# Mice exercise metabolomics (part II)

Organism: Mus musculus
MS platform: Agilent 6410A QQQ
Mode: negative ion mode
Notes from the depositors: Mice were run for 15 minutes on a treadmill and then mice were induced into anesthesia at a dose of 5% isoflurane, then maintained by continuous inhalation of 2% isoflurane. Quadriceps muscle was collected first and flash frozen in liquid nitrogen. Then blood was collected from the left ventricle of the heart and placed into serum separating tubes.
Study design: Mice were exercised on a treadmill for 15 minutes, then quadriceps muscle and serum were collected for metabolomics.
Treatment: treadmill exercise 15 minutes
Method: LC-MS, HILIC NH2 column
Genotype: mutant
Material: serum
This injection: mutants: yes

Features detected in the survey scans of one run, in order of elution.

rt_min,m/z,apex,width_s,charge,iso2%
5.72,862.559,2.8e3,25,-,-
5.72,988.583,1.6e3,43,-,-
5.74,844.607,2.6e3,30,-,-
5.74,171.011,1.2e3,18,-,-
5.75,180.038,9.4e2,13,-,-
5.75,325.021,9.3e2,10,-,-
5.77,435.043,9.9e2,19,-,-
5.79,987.580,2.7e3,45,-,-
5.79,280.986,1.1e3,32,-,-
5.79,318.093,8.4e2,8,-,-
5.80,193.055,2.2e3,117,-,-
5.80,845.612,1.4e3,28,-,-
5.80,280.983,9.6e2,8,-,-
5.80,209.071,8.2e2,56,-,-
5.82,860.545,2.4e3,22,1,-
5.82,330.979,1.0e3,123,-,-
5.84,819.539,2.1e3,26,-,-
5.84,177.045,9.2e2,8,-,-
5.85,821.538,1.1e3,17,-,-
5.89,854.498,3.2e3,29,1,-
5.89,173.113,1.1e3,18,-,-
5.89,989.590,9.8e2,32,-,-
5.89,318.098,7.8e2,12,-,-
5.90,261.059,2.2e3,9,-,-
5.92,893.491,2.5e3,30,-,-
5.92,281.250,1.0e3,13,-,-
5.94,895.495,1.5e3,32,1,-
5.94,843.592,9.8e2,34,-,-
5.95,859.532,1.1e3,27,-,-
5.95,643.289,9.3e2,18,-,-
5.97,235.182,1.4e3,25,-,-
5.97,271.086,9.1e2,18,-,-
5.99,747.499,2.5e3,29,-,-
5.99,842.589,1.9e3,36,-,-
5.99,908.463,1.7e3,21,1,64
5.99,129.056,1.0e3,12,-,-
6.00,131.059,1.5e3,14,-,-
6.00,221.079,1.0e3,9,-,-
6.02,227.201,1.1e3,10,-,-
6.04,858.528,2.0e3,28,-,-
6.05,124.993,1.9e3,37,-,-
6.05,136.033,1.4e3,39,-,-
6.05,748.502,1.2e3,27,1,-
6.05,241.217,9.3e2,22,-,-
6.07,894.492,2.9e3,35,-,-
6.07,199.170,1.1e3,115,-,-
6.09,128.035,1.4e3,24,-,-
6.09,872.488,1.2e3,40,-,-
6.09,914.472,1.1e3,30,-,-
6.09,209.068,1.0e3,8,-,-
6.09,268.153,7.7e2,8,-,-
6.10,196.076,1.1e3,9,-,-
6.14,152.042,8.1e2,30,-,-
6.15,171.009,1.5e3,38,-,-
6.15,852.484,1.1e3,17,1,-
6.15,444.974,8.4e2,61,-,-
6.17,816.570,2.5e3,19,1,-
6.17,793.519,1.0e3,15,-,-
6.17,171.101,9.7e2,21,-,-
6.17,806.988,8.9e2,22,-,-
6.19,227.204,1.0e3,10,-,-
6.20,868.484,1.0e3,20,1,75
6.20,644.960,9.4e2,107,-,-
6.22,248.046,1.4e3,8,-,-
6.24,645.304,2.0e3,17,1,-
6.25,828.482,2.0e3,14,1,-
6.25,772.548,1.8e3,15,-,-
6.25,82.956,9.5e2,8,-,-
6.25,136.892,8.6e2,32,-,-
6.27,230.987,1.3e3,20,-,-
6.27,551.207,1.2e3,15,1,-
6.29,180.993,9.3e2,9,-,-
6.29,92.930,9.1e2,22,-,-
6.29,599.539,9.0e2,9,-,-
6.30,864.461,2.0e3,14,1,-
6.30,773.557,9.5e2,12,-,-
6.30,657.282,7.7e2,13,1,-
6.34,643.290,3.4e3,16,1,-
6.34,197.808,2.0e3,32,-,-
6.34,128.037,1.4e3,22,-,-
6.34,199.804,8.8e2,27,-,-
6.34,159.104,8.0e2,10,-,-
6.35,866.466,1.2e3,20,-,-
6.37,846.512,2.9e3,25,-,-
6.37,126.905,2.0e3,10,-,-
6.37,844.488,1.5e3,12,-,-
6.37,804.485,1.0e3,13,1,-
6.39,544.966,8.5e2,104,-,-
6.40,621.302,3.1e3,18,1,-
6.40,194.906,9.4e2,7,-,-
6.40,241.218,8.7e2,37,-,-
6.40,744.953,8.7e2,60,-,-
6.42,894.507,1.3e3,15,-,-
6.42,694.956,9.1e2,86,-,-
6.44,512.272,1.2e3,12,1,-
6.44,180.991,1.1e3,26,-,-
6.44,747.509,9.2e2,25,1,-
6.45,248.043,2.4e3,28,-,-
6.45,92.927,8.4e2,11,-,-
6.45,870.516,7.9e2,12,-,-
6.45,868.498,7.7e2,5,1,-
6.47,774.532,3.1e3,14,1,16
6.49,316.063,1.3e3,9,-,-
6.49,280.985,1.0e3,44,-,-
6.49,188.020,9.5e2,17,-,-
6.49,235.180,9.4e2,18,-,-
6.49,250.043,9.3e2,41,-,-
6.50,339.035,2.1e3,30,-,-
6.50,274.053,2.0e3,32,-,-
6.50,772.532,1.3e3,11,-,-
6.50,744.522,1.2e3,12,1,62
6.50,806.991,8.3e2,19,-,-
6.50,792.538,8.2e2,20,-,-
6.52,171.103,2.8e3,12,-,-
6.52,201.116,2.1e3,11,-,-
6.52,129.057,2.1e3,17,-,-
6.52,847.517,1.5e3,26,-,-
6.52,341.033,1.1e3,29,-,-
6.52,423.093,9.2e2,21,-,-
6.54,597.306,3.3e3,12,1,-
6.54,265.150,1.1e3,36,-,-
6.54,772.525,1.0e3,11,-,-
6.55,110.978,1.3e3,7,-,-
6.55,190.018,1.1e3,25,-,-
6.55,330.082,1.0e3,23,-,-
6.55,347.092,8.6e2,28,-,-
6.57,594.962,8.4e2,16,-,-
6.62,822.528,1.4e3,12,-,-
6.62,230.988,1.3e3,24,-,-
6.62,329.094,8.4e2,46,-,-
6.62,271.088,7.7e2,20,-,-
6.64,263.056,2.2e3,39,-,-
6.64,1195.734,1.5e3,13,1,31
6.64,274.178,1.3e3,43,-,-
6.67,595.288,1.2e3,12,1,-
6.67,327.031,9.4e2,6,-,-
6.67,844.514,9.3e2,12,1,-
6.67,326.032,8.8e2,57,-,-
6.69,663.320,1.6e3,12,1,-
6.70,571.290,2.8e3,12,1,-
6.70,194.908,1.3e3,31,-,-
6.70,388.133,9.1e2,6,-,-
6.72,256.236,1.4e3,8,-,-
6.72,802.558,1.4e3,12,1,-
6.72,232.924,1.3e3,21,-,-
6.72,258.920,8.9e2,20,-,-
6.72,316.064,8.4e2,12,-,-
6.74,325.027,2.0e3,14,-,-
6.74,734.499,1.6e3,12,1,-
6.74,498.288,9.4e2,12,-,-
6.74,174.096,8.7e2,34,-,-
6.75,270.209,1.7e3,11,1,-
6.75,503.255,1.5e3,11,-,-
6.75,262.066,7.7e2,18,-,-
6.77,129.093,3.4e3,14,-,-
6.77,208.936,2.8e3,29,-,-
6.77,337.126,1.3e3,11,-,-
6.77,304.054,1.0e3,14,-,-
6.77,180.989,9.7e2,11,-,-
6.77,262.060,7.8e2,16,-,-
6.79,304.058,1.1e3,29,-,-
6.79,199.173,9.6e2,16,-,-
6.80,345.092,1.6e3,34,-,-
6.80,182.016,1.3e3,6,-,-
6.80,210.933,1.2e3,23,-,-
6.80,146.086,1.1e3,15,-,-
6.84,303.139,1.3e3,8,-,-
6.84,377.089,1.0e3,6,-,-
6.85,256.237,1.3e3,6,-,-
6.85,1167.691,1.3e3,15,1,-
6.87,197.808,1.9e3,88,-,-
6.87,227.201,1.2e3,13,-,-
6.89,256.239,1.5e3,8,-,-
6.89,380.977,9.3e2,43,-,-
6.89,187.099,8.8e2,10,-,-
6.89,162.840,8.7e2,67,-,-
6.90,274.059,1.6e3,13,-,-
6.92,285.104,3.3e3,19,-,-
6.92,982.995,3.1e3,17,1,-
6.92,997.014,1.7e3,294,-,-
6.92,159.103,1.3e3,14,-,-
6.92,199.808,9.8e2,12,-,-
6.94,315.176,2.4e3,12,-,-
6.94,330.071,2.2e3,8,-,-
6.94,159.105,1.8e3,9,-,-
6.94,372.115,1.2e3,9,-,-
6.94,146.969,1.1e3,7,-,-
6.94,135.970,7.8e2,54,-,-
6.95,146.967,1.4e3,6,-,-
6.95,119.949,1.0e3,7,-,-
6.95,136.893,9.3e2,51,-,-
6.97,566.158,1.4e3,11,1,-
6.97,280.988,9.2e2,13,-,-
7.00,227.205,9.1e2,4,-,-
7.02,193.055,2.7e3,76,-,-
7.02,269.078,1.1e3,9,-,-
7.02,384.089,9.6e2,8,-,-
7.02,211.068,8.8e2,24,-,-
7.02,210.009,8.8e2,15,-,-
7.05,208.934,2.7e3,8,-,-
7.05,417.074,1.7e3,97,-,-
7.05,1166.650,1.2e3,13,1,-
7.05,146.081,8.6e2,4,-,-
7.05,154.999,8.2e2,11,-,-
7.05,157.089,8.2e2,12,-,-
7.07,225.110,2.1e3,5,-,-
7.07,263.057,1.4e3,11,-,-
7.07,271.083,1.3e3,13,-,-
7.07,340.226,1.3e3,27,-,-
7.09,305.048,2.3e3,14,1,-
7.09,199.978,1.3e3,7,-,-
7.09,241.216,9.1e2,11,-,-
7.09,232.927,8.0e2,9,-,-
7.09,358.080,7.9e2,5,-,-
7.10,410.154,1.5e3,9,-,-
7.10,504.116,1.4e3,6,-,-
7.10,229.156,9.7e2,8,-,-
7.12,359.070,1.9e3,10,-,-
7.12,394.975,9.1e2,22,-,-
7.14,271.086,1.2e3,27,-,-
7.14,286.105,7.7e2,20,-,-
7.15,305.050,2.6e3,28,-,-
7.15,258.922,1.1e3,27,-,-
7.15,267.221,9.2e2,35,-,-
7.17,227.201,1.3e3,18,-,-
7.17,199.805,1.1e3,72,-,-
7.17,168.078,1.0e3,25,-,-
7.17,512.271,1.0e3,17,-,-
7.17,138.023,9.6e2,26,-,-
7.20,176.046,2.4e3,175,-,-
7.20,180.991,1.3e3,31,-,-
7.22,225.076,9.6e2,7,-,-
7.24,237.092,1.7e3,21,-,-
7.25,280.984,1.1e3,56,-,-
7.27,325.028,1.9e3,34,-,-
7.27,840.539,7.8e2,77,-,-
7.29,154.948,1.4e3,43,-,-
7.30,330.079,1.2e3,30,-,-
7.30,262.068,8.5e2,14,-,-
7.32,194.906,1.4e3,36,-,-
7.32,258.921,9.4e2,44,-,-
7.32,241.218,8.7e2,31,-,-
7.34,172.959,2.9e3,95,-,-
7.34,232.923,1.3e3,20,-,-
7.34,163.041,9.7e2,15,-,-
7.35,208.936,3.2e3,22,-,-
7.35,177.042,8.8e2,11,-,-
7.37,131.072,2.7e3,13,-,-
7.37,171.137,2.0e3,60,-,-
7.37,227.201,1.2e3,40,-,-
7.37,276.055,8.2e2,5,-,-
7.40,250.041,9.5e2,13,-,-
7.44,230.987,1.3e3,46,-,-
7.44,345.088,1.3e3,28,-,-
7.44,330.978,8.9e2,19,-,-
7.45,285.102,3.4e3,54,-,-
7.45,171.102,1.6e3,21,-,-
7.45,482.116,1.1e3,15,-,-
7.47,145.096,9.8e2,39,-,-
7.47,594.962,8.5e2,50,-,-
7.47,599.096,8.1e2,47,-,-
7.49,238.026,2.0e3,18,-,-
7.50,208.072,1.8e3,128,-,-
7.50,262.063,1.1e3,33,-,-
7.52,232.926,1.4e3,33,-,-
7.52,202.050,1.2e3,19,-,-
7.52,227.139,1.1e3,22,-,-
7.52,482.121,1.0e3,39,-,-
7.54,274.050,2.3e3,10,-,-
7.54,274.176,1.9e3,28,-,-
7.54,210.932,1.8e3,50,-,-
7.54,194.051,1.3e3,16,-,-
7.55,208.934,3.2e3,29,-,-
7.55,540.142,2.0e3,83,-,-
7.55,163.041,1.5e3,16,-,-
7.55,237.091,1.1e3,14,-,-
7.55,358.196,9.9e2,14,-,-
7.55,262.067,9.4e2,11,-,-
7.55,286.911,9.3e2,37,-,-
7.55,388.133,8.2e2,16,-,-
7.57,188.104,1.8e3,29,-,-
7.57,597.097,1.2e3,46,-,-
7.57,329.092,1.1e3,27,-,-
7.57,331.101,9.3e2,19,-,-
7.57,206.082,8.5e2,10,-,-
7.57,494.969,7.8e2,19,-,-
7.59,256.236,1.4e3,141,-,-
7.59,225.060,1.2e3,14,-,-
7.59,189.101,1.2e3,21,-,-
7.60,263.055,2.0e3,39,-,-
7.60,177.043,1.1e3,22,-,-
7.60,254.001,8.1e2,17,-,-
7.62,135.031,1.3e3,10,-,-
7.64,345.091,1.9e3,38,-,-
7.64,180.991,1.1e3,55,-,-
7.64,347.092,1.1e3,24,-,-
7.64,240.024,8.3e2,22,-,-
7.65,148.041,9.1e2,40,-,-
7.65,304.060,8.6e2,13,-,-
7.67,236.094,1.4e3,11,-,-
7.67,189.106,1.3e3,7,-,-
7.67,140.986,1.2e3,12,-,-
7.69,325.020,2.3e3,15,-,-
7.69,276.051,1.1e3,27,-,-
7.70,288.067,9.4e2,38,-,-
7.72,339.035,1.5e3,35,-,-
7.72,235.181,1.2e3,69,-,-
7.72,215.033,8.1e2,28,-,-
7.72,277.051,7.9e2,15,-,-
7.74,274.053,2.5e3,43,-,-
7.74,203.104,1.5e3,18,-,-
7.74,243.123,1.0e3,13,-,-
7.75,202.109,1.6e3,14,-,-
7.75,329.091,9.1e2,7,-,-
7.77,192.068,2.8e3,7,-,-
7.77,112.052,8.7e2,31,-,-
7.79,176.047,2.0e3,8,-,-
7.80,433.976,1.1e3,8,-,-
7.80,160.841,9.5e2,31,-,-
7.80,286.100,8.8e2,25,-,-
7.80,223.077,8.4e2,14,-,-
7.82,328.965,8.7e2,9,-,-
7.82,164.006,8.3e2,7,-,-
7.82,694.956,8.1e2,16,-,-
7.84,418.000,2.2e3,11,-,-
7.84,558.988,1.2e3,11,-,-
7.84,336.081,1.2e3,14,-,-
7.85,288.975,1.6e3,15,-,-
7.85,204.069,1.2e3,8,-,-
7.85,809.018,8.1e2,12,-,-
7.85,297.972,8.0e2,7,-,-
7.87,273.002,3.0e3,17,-,-
7.87,543.017,2.0e3,10,1,-
7.87,225.074,8.3e2,7,-,-
7.89,793.039,1.3e3,11,1,45
7.89,363.089,9.2e2,14,-,-
7.90,630.171,1.6e3,25,-,-
7.90,793.047,1.2e3,12,1,50
7.90,918.059,9.9e2,13,-,-
7.90,434.125,9.3e2,19,-,-
7.92,230.986,9.9e2,15,-,-
7.92,1043.071,9.0e2,15,-,-
7.92,788.036,8.3e2,13,-,-
7.94,629.180,2.6e3,26,-,-
7.94,662.020,1.8e3,12,-,-
7.94,396.019,1.5e3,20,-,-
7.94,789.034,1.3e3,17,-,-
7.97,773.055,3.6e3,14,-,-
7.97,787.035,2.9e3,20,-,-
7.97,912.051,2.8e3,20,1,56
7.97,539.004,1.3e3,19,-,-
7.97,221.021,8.8e2,10,-,-
7.97,899.078,8.6e2,27,-,-
7.99,1037.065,1.6e3,54,-,-
7.99,1039.070,9.5e2,20,-,-
7.99,1074.099,9.0e2,10,2,-
8.00,1162.081,1.5e3,22,-,-
8.00,227.203,9.4e2,9,-,-
8.00,199.170,8.8e2,17,-,-
8.05,771.981,3.5e3,8,-,-
8.05,1023.089,3.0e3,50,1,-
8.05,1148.104,2.4e3,48,-,-
8.05,1198.122,1.8e3,40,2,-
8.05,1073.108,1.0e3,40,-,-
8.05,1130.133,8.2e2,8,-,-
8.07,1197.620,2.7e3,41,1,-
8.07,1072.607,1.8e3,41,-,-
8.07,1135.614,1.5e3,42,2,-
8.07,1164.078,8.1e2,49,1,-
8.07,1080.593,7.9e2,17,-,-
8.10,228.161,1.5e3,12,-,-
8.10,136.008,7.7e2,19,-,-
8.12,131.083,1.7e3,14,-,-
8.12,1136.612,1.5e3,19,2,-
8.12,939.095,1.3e3,10,-,-
8.14,1135.115,2.3e3,39,-,-
8.14,1005.114,7.8e2,8,-,-
8.15,880.083,1.6e3,33,-,-
8.15,118.056,1.3e3,13,-,-
8.15,774.006,1.0e3,16,-,-
8.17,772.483,3.4e3,25,1,-
8.17,1073.607,1.9e3,41,-,-
8.17,759.478,1.6e3,23,2,-
8.17,1001.617,1.0e3,8,-,-
8.19,1129.124,2.1e3,31,-,-
8.19,106.981,1.4e3,28,-,-
8.19,1040.039,1.3e3,388,-,-
8.19,1065.616,1.1e3,28,-,-
8.20,1005.106,1.2e3,24,-,-
8.20,758.469,1.1e3,20,-,-
8.20,80.965,9.0e2,22,-,-
8.20,1137.615,8.8e2,22,-,-
8.22,1127.622,2.6e3,26,1,-
8.24,938.101,3.5e3,25,-,-
8.24,1130.119,1.2e3,27,-,-
8.25,758.973,1.1e3,28,-,-
8.25,746.470,1.1e3,12,2,-
8.27,760.484,2.9e3,24,2,-
8.27,1000.608,2.5e3,30,1,-
8.27,1065.117,1.8e3,28,1,-
